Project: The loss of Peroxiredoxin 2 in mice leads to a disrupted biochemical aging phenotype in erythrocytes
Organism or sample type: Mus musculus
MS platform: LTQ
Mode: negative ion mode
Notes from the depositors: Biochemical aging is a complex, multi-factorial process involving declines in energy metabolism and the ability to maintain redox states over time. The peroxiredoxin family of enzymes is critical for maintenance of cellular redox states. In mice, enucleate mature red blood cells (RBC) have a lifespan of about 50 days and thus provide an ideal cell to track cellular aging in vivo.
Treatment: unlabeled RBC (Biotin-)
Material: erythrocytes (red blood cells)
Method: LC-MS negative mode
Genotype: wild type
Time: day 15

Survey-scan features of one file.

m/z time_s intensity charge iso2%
239.2 368 7.9e3 - -
412.7 368 7.5e3 - -
397.8 368 7.1e3 - -
519.6 368 6.5e3 - -
582.8 368 5.0e3 - -
156.3 368 4.4e3 - -
362.4 368 3.8e3 - -
655.8 368 3.4e3 - -
630.5 368 3.0e3 - -
378.3 368 2.7e3 - -
486.9 368 2.5e3 - -
678.5 369 1.5e4 - -
837.0 369 1.1e4 - -
342.3 369 8.4e3 - -
901.7 369 6.9e3 - -
694.6 369 6.8e3 - -
862.4 369 6.4e3 - -
592.6 369 6.0e3 - -
429.5 369 4.6e3 - -
469.4 369 3.6e3 - -
388.7 369 3.6e3 - -
652.7 369 2.7e3 - -
816.7 369 2.2e3 - -
420.6 369 1.2e4 - -
298.4 369 1.1e4 - -
843.7 369 1.0e4 - -
806.5 369 9.8e3 - -
325.3 369 9.0e3 - -
369.2 369 8.5e3 - -
268.5 369 7.5e3 - -
708.4 369 6.0e3 - -
431.2 369 5.4e3 - -
428.3 369 5.1e3 - -
908.5 369 4.4e3 - -
930.0 369 3.2e3 - -
675.8 369 2.9e3 - -
661.7 369 1.5e4 - -
276.5 369 1.3e4 - -
723.6 369 1.2e4 - -
766.5 369 1.1e4 1 -
